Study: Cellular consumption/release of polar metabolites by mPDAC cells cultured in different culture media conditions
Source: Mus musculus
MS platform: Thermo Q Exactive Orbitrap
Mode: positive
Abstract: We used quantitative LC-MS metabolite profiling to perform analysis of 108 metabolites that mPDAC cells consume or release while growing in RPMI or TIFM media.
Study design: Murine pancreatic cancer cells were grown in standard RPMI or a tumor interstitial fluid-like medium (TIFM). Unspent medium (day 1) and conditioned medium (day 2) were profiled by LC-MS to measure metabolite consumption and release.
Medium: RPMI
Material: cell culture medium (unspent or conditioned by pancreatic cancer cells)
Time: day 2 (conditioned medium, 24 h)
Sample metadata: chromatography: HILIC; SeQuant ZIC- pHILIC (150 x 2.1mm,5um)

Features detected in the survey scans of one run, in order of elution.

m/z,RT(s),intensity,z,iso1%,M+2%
74.024,774,4.7e4,-,-,-
183.113,774,4.7e4,-,-,-
134.095,775,5.8e5,-,-,-
236.999,775,9.4e4,-,-,-
668.078,775,5.6e4,2,86,-
198.124,775,5.6e4,-,-,-
92.071,775,5.3e4,-,-,-
177.070,775,5.2e4,-,-,-
388.343,775,5.0e4,-,-,-
246.207,775,4.9e4,-,-,-
258.182,775,4.7e4,-,-,-
313.177,776,1.7e5,-,-,-
154.045,776,1.6e5,-,-,-
264.160,776,9.2e4,-,-,-
116.066,776,9.2e4,-,-,-
120.084,776,6.9e4,-,-,-
438.380,776,6.3e4,-,-,-
199.170,776,6.2e4,-,-,-
146.093,776,6.1e4,-,-,-
114.092,776,5.8e4,-,-,-
208.134,776,5.6e4,-,-,-
256.176,776,5.0e4,-,-,-
416.216,776,4.9e4,-,-,-
351.938,776,4.8e4,-,-,-
187.145,776,4.7e4,-,-,-
280.166,777,2.1e5,-,-,-
217.054,777,1.9e5,-,-,-
212.085,777,1.2e5,-,-,-
424.059,777,9.6e4,-,-,-
168.124,777,8.7e4,-,-,-
180.102,777,7.8e4,-,-,-
553.870,777,7.3e4,-,-,-
175.054,777,5.1e4,-,-,-
85.197,777,4.8e4,-,-,-
310.238,778,1.3e5,-,-,-
297.021,778,9.1e4,-,-,-
213.094,778,6.6e4,-,-,-
662.502,778,6.6e4,-,-,-
340.972,778,5.2e4,-,-,-
97.076,778,5.2e4,-,-,-
350.415,778,5.0e4,-,-,-
98.812,778,4.7e4,-,-,-
120.104,780,6.0e5,-,-,-
155.079,780,3.9e5,-,-,-
74.079,780,1.9e5,-,-,-
220.134,780,1.1e5,-,-,-
140.119,780,9.9e4,-,-,-
275.039,780,9.0e4,-,-,-
118.075,780,8.3e4,-,-,-
341.045,780,7.3e4,-,-,-
213.124,780,7.2e4,-,-,-
159.598,780,5.8e4,-,-,-
300.202,780,5.7e4,-,-,-
355.042,780,5.7e4,-,-,-
261.043,780,5.6e4,-,-,-
252.064,780,5.3e4,-,-,-
227.140,780,4.8e4,-,-,-
165.625,780,4.8e4,-,-,-
137.111,781,6.1e5,-,-,-
270.204,781,2.9e5,-,-,-
331.134,781,1.9e5,-,-,-
309.152,781,1.3e5,-,-,-
177.087,781,1.2e5,-,-,-
159.540,781,1.2e5,-,-,-
182.078,781,9.6e4,-,-,-
212.129,781,8.7e4,-,-,-
160.181,781,8.3e4,-,-,-
455.001,781,7.9e4,-,-,-
526.433,781,6.7e4,-,-,-
154.087,781,5.8e4,-,-,-
168.776,781,4.7e4,-,-,-
222.149,781,4.7e4,-,-,-
344.186,782,2.8e5,-,-,-
193.134,782,2.2e5,-,-,-
638.160,782,1.0e5,-,-,-
116.075,782,8.2e4,-,-,-
865.305,782,7.3e4,-,-,-
188.958,782,6.4e4,-,-,-
159.478,782,6.2e4,-,-,-
141.103,782,5.1e4,-,-,-
147.081,782,4.8e4,-,-,-
117.074,783,5.9e5,-,-,-
133.085,783,2.1e5,-,-,-
139.112,783,1.4e5,-,-,-
138.110,783,1.2e5,-,-,-
159.537,783,1.2e5,-,-,-
226.181,783,1.0e5,-,-,-
174.149,783,8.7e4,-,-,-
222.113,783,8.3e4,-,-,-
306.182,783,7.2e4,-,-,-
226.108,783,5.9e4,-,-,-
215.095,783,5.5e4,-,-,-
753.795,783,5.3e4,-,-,-
344.229,783,5.2e4,-,-,-
294.449,783,4.8e4,-,-,-
180.160,784,2.2e5,-,-,-
133.109,784,1.8e5,-,-,-
138.120,784,1.5e5,-,-,-
161.097,784,1.4e5,-,-,-
130.107,784,1.2e5,-,-,-
336.150,784,9.2e4,-,-,-
196.081,784,5.9e4,-,-,-
297.218,784,5.8e4,-,-,-
419.317,784,5.7e4,-,-,-
294.446,784,5.4e4,-,-,-
392.288,784,5.1e4,-,-,-
253.098,784,4.9e4,-,-,-
89.071,784,4.7e4,-,-,-
133.120,786,1.1e5,-,-,-
133.074,786,1.0e5,-,-,-
141.066,786,5.7e4,-,-,-
216.124,786,4.8e4,-,-,-
144.157,786,4.8e4,-,-,-
224.315,786,4.7e4,-,-,-
349.032,786,4.7e4,-,-,-
211.075,787,1.2e5,-,-,-
283.026,787,7.8e4,-,-,-
383.218,787,7.1e4,-,-,-
274.995,787,6.7e4,-,-,-
553.930,787,5.8e4,-,-,-
195.060,787,5.4e4,-,-,-
215.103,787,5.3e4,-,-,-
222.071,787,5.0e4,-,-,-
224.129,788,8.2e4,-,-,-
228.124,788,6.4e4,-,-,-
250.192,788,5.8e4,-,-,-
190.050,788,5.5e4,-,-,-
189.124,788,5.4e4,-,-,-
133.093,789,5.4e5,-,-,-
138.121,789,9.6e4,-,-,-
116.076,789,5.7e4,-,-,-
184.109,789,5.6e4,-,-,-
173.129,789,5.5e4,-,-,-
482.406,789,5.2e4,-,-,-
136.062,789,5.1e4,-,-,-
298.220,790,1.6e5,-,-,-
254.114,790,1.0e5,-,-,-
213.160,790,8.3e4,-,-,-
240.171,790,5.7e4,-,-,-
138.092,790,5.3e4,-,-,-
144.102,790,5.2e4,-,-,-
103.956,790,5.2e4,-,-,-
189.135,792,3.7e5,-,-,-
146.093,792,6.3e4,-,-,-
161.097,793,1.4e5,-,-,-
164.067,794,2.1e5,-,-,-
164.930,794,1.4e5,-,-,-
135.104,794,6.4e4,-,-,-
183.975,794,6.2e4,-,-,-
154.087,794,5.1e4,-,-,-
154.123,794,4.8e4,-,-,-
438.150,795,1.6e5,-,-,-
294.207,795,6.4e4,-,-,-
424.058,795,6.4e4,-,-,-
122.081,795,5.3e4,-,-,-
553.869,797,4.8e4,-,-,-
133.065,797,4.7e4,-,-,-
128.954,798,5.2e5,-,-,-
133.113,799,1.4e5,-,-,-
212.106,800,7.7e4,-,-,-
204.124,800,5.0e4,-,-,-
246.134,800,4.9e4,-,-,-
196.159,801,2.1e5,-,-,-
159.542,801,6.0e4,-,-,-
138.109,801,5.3e4,-,-,-
212.086,803,7.9e4,-,-,-
168.152,804,1.5e5,-,-,-
144.928,804,6.1e4,-,-,-
164.113,804,5.7e4,-,-,-
161.129,806,1.1e5,-,-,-
320.215,807,1.6e5,-,-,-
400.888,810,1.3e5,-,-,-
213.095,810,4.7e4,-,-,-
212.105,811,8.2e4,-,-,-
212.085,811,7.7e4,-,-,-
309.166,813,1.3e5,-,-,-
302.148,818,8.8e4,-,-,-
319.162,820,2.6e5,-,-,-
212.106,820,7.0e4,-,-,-
203.956,821,5.0e4,-,-,-
360.324,821,4.8e4,-,-,-
262.125,822,5.8e4,-,-,-
277.096,827,4.7e4,-,-,-
261.122,829,4.4e5,-,-,-
137.083,829,4.7e4,-,-,-
104.075,833,5.7e4,-,-,-
335.158,834,6.5e4,-,-,-
130.081,837,7.2e4,-,-,-
278.212,838,6.4e4,-,-,-
212.085,839,1.0e5,-,-,-
147.095,840,8.1e4,-,-,-
405.200,840,5.8e4,-,-,-
147.107,841,2.7e5,-,-,-
130.082,841,1.3e5,-,-,-
638.182,841,6.2e4,-,-,-
297.042,841,5.2e4,-,-,-
865.315,841,4.9e4,-,-,-
234.078,843,6.5e5,1,7,6
147.108,843,2.8e5,-,-,-
148.110,843,2.6e5,-,-,-
147.105,843,1.1e5,-,-,-
170.129,843,5.4e4,-,-,-
225.091,843,5.1e4,-,-,-
523.463,843,5.0e4,-,-,-
147.087,843,4.9e4,-,-,-
153.127,843,4.9e4,-,-,-
74.097,844,3.0e5,-,-,-
129.076,844,5.5e4,-,-,-
141.103,844,4.9e4,-,-,-
340.930,844,4.7e4,-,-,-
358.201,845,5.3e5,1,16,8
84.081,845,4.5e5,-,-,-
169.095,845,2.6e5,-,-,-
191.103,845,6.2e4,-,-,-
79.990,845,6.1e4,-,-,-
135.123,845,6.0e4,-,-,-
152.130,846,2.8e5,-,-,-
231.070,846,1.6e5,-,-,-
363.047,846,7.4e4,-,-,-
364.222,846,7.2e4,-,-,-
359.165,846,6.5e4,-,-,-
197.097,846,6.2e4,-,-,-
89.098,846,5.3e4,-,-,-
155.082,846,5.2e4,-,-,-
74.097,847,2.9e5,-,-,-
147.119,847,2.9e5,-,-,-
161.097,847,8.7e4,-,-,-
135.104,847,6.4e4,-,-,-
147.129,847,5.7e4,-,-,-
335.089,847,4.8e4,-,-,-
191.077,849,4.2e5,1,10,-
212.106,849,1.0e5,-,-,-
168.069,849,5.8e4,-,-,-
250.052,849,5.7e4,-,-,-
154.131,849,5.5e4,-,-,-
147.121,850,2.3e5,-,-,-
143.040,850,1.3e5,-,-,-
147.123,850,6.5e4,-,-,-
469.017,851,5.1e4,-,-,-
316.189,853,7.2e4,-,-,-
452.882,856,5.2e4,-,-,-
374.904,857,5.0e4,-,-,-
418.895,858,5.6e4,-,-,-
276.145,858,5.0e4,-,-,-
70.065,859,2.0e5,-,-,-
322.911,859,9.1e4,-,-,-
297.961,859,7.4e4,-,-,-
172.153,859,6.2e4,-,-,-
159.483,859,4.9e4,-,-,-
351.938,861,8.9e4,-,-,-
176.092,861,6.2e4,-,-,-
182.118,861,5.4e4,-,-,-
250.988,861,5.4e4,-,-,-
130.108,862,9.6e4,-,-,-
119.040,864,7.9e4,-,-,-
346.983,864,7.4e4,-,-,-
115.945,864,6.7e4,-,-,-
80.151,864,5.0e4,-,-,-
159.603,865,9.2e4,-,-,-
553.917,867,1.7e5,-,-,-
172.097,867,1.4e5,-,-,-
266.135,867,1.0e5,-,-,-
256.784,867,9.3e4,-,-,-
151.097,867,9.0e4,-,-,-
155.107,868,1.2e5,-,-,-
98.798,868,9.1e4,-,-,-
84.064,868,7.4e4,-,-,-
74.024,869,1.6e5,-,-,-
71.804,869,8.3e4,-,-,-
159.096,870,2.5e5,-,-,-
159.541,871,4.1e5,-,-,-
74.079,871,2.5e5,-,-,-
250.888,871,2.0e5,-,-,-
138.030,871,1.6e5,-,-,-
271.422,871,1.3e5,-,-,-
138.034,871,1.3e5,-,-,-
85.177,871,1.1e5,-,-,-
85.223,871,1.1e5,-,-,-
424.007,873,2.5e5,-,-,-
195.122,873,1.8e5,-,-,-
165.625,873,1.7e5,-,-,-
115.977,873,1.7e5,-,-,-
74.214,873,1.5e5,-,-,-
74.229,873,1.5e5,-,-,-
90.458,873,1.5e5,-,-,-
85.261,873,1.4e5,-,-,-
98.815,873,1.3e5,-,-,-
116.071,874,6.1e5,-,-,-
175.093,874,5.9e5,-,-,-
175.086,874,5.7e5,-,-,-
181.127,874,3.9e5,-,-,-
865.302,874,2.3e5,-,-,-
181.118,874,2.1e5,-,-,-
89.217,874,1.7e5,-,-,-
225.104,874,1.5e5,-,-,-
86.420,874,1.4e5,-,-,-
102.889,874,1.1e5,-,-,-
81.045,875,6.5e5,-,-,-
175.152,875,5.2e5,-,-,-
203.121,875,3.4e5,-,-,-
294.447,875,2.2e5,-,-,-
188.445,875,2.0e5,-,-,-
256.781,875,2.0e5,-,-,-
184.731,875,1.9e5,-,-,-
173.117,875,1.6e5,-,-,-
784.877,875,1.5e5,-,-,-
85.192,875,1.3e5,-,-,-
85.180,875,1.3e5,-,-,-
94.340,875,1.0e5,-,-,-
74.223,875,1.0e5,-,-,-
638.178,876,4.2e5,-,-,-
74.097,876,4.2e5,-,-,-
181.150,876,4.0e5,-,-,-
219.109,876,3.0e5,-,-,-
73.064,876,2.8e5,-,-,-
350.419,876,2.1e5,-,-,-
121.088,876,2.0e5,-,-,-
133.073,876,2.0e5,-,-,-
94.785,876,1.8e5,-,-,-
115.967,876,1.7e5,-,-,-
237.908,876,1.6e5,-,-,-
85.197,876,1.6e5,-,-,-
197.556,876,1.6e5,-,-,-
287.220,876,1.5e5,-,-,-
128.005,876,1.3e5,-,-,-
74.211,876,1.3e5,-,-,-
155.739,876,1.2e5,-,-,-
78.100,876,1.2e5,-,-,-
98.825,876,1.1e5,-,-,-
83.752,876,9.8e4,-,-,-
392.227,877,2.6e5,-,-,-
87.079,877,2.5e5,-,-,-
70.064,877,1.9e5,-,-,-
469.814,877,1.8e5,-,-,-
146.713,877,1.6e5,-,-,-
150.226,877,1.5e5,-,-,-
113.241,877,1.4e5,-,-,-
88.810,877,1.4e5,-,-,-
130.864,877,1.4e5,-,-,-
81.562,877,1.2e5,-,-,-
96.145,877,1.2e5,-,-,-
133.820,877,1.2e5,-,-,-
123.886,877,1.1e5,-,-,-
79.804,877,1.0e5,-,-,-
74.079,879,4.1e5,-,-,-
638.167,879,3.9e5,-,-,-
159.600,879,2.7e5,-,-,-
169.395,879,2.3e5,-,-,-
128.710,879,2.2e5,-,-,-
162.563,879,2.0e5,-,-,-
92.482,879,2.0e5,-,-,-
158.611,879,1.9e5,-,-,-
411.562,879,1.8e5,-,-,-
192.273,879,1.7e5,-,-,-
264.963,879,1.7e5,-,-,-
668.040,879,1.6e5,-,-,-
108.151,879,1.6e5,-,-,-
329.140,879,1.5e5,-,-,-
360.177,879,1.5e5,-,-,-
115.618,879,1.5e5,-,-,-
117.451,879,1.4e5,-,-,-
312.404,879,1.3e5,-,-,-
115.963,879,1.2e5,-,-,-
135.115,880,6.4e5,-,-,-
159.543,880,5.1e5,-,-,-
424.054,880,4.1e5,-,-,-
159.483,880,2.8e5,-,-,-
662.515,880,2.8e5,-,-,-
523.470,880,2.5e5,-,-,-
173.137,880,2.1e5,-,-,-
261.017,880,1.9e5,-,-,-
167.010,880,1.9e5,-,-,-
437.021,880,1.9e5,-,-,-
205.905,880,1.8e5,-,-,-
341.050,880,1.7e5,-,-,-
85.170,880,1.6e5,-,-,-
163.129,880,1.6e5,-,-,-
106.000,880,1.6e5,-,-,-
152.945,880,1.6e5,-,-,-
387.211,880,1.5e5,-,-,-
99.431,880,1.5e5,-,-,-
79.115,880,1.5e5,-,-,-
109.809,880,1.5e5,-,-,-
121.901,880,1.5e5,-,-,-
340.605,880,1.5e5,-,-,-
227.562,880,1.4e5,-,-,-
81.207,880,1.4e5,-,-,-
119.963,880,1.4e5,-,-,-
395.813,880,1.4e5,-,-,-
183.144,881,6.2e5,-,-,-
164.113,881,5.8e5,-,-,-
371.213,881,4.8e5,-,-,-
523.458,881,2.4e5,-,-,-
753.778,881,2.1e5,-,-,-
423.998,881,2.0e5,-,-,-
463.874,881,2.0e5,-,-,-
668.056,881,1.9e5,-,-,-
232.648,881,1.8e5,-,-,-
301.951,881,1.8e5,-,-,-
541.365,881,1.8e5,-,-,-
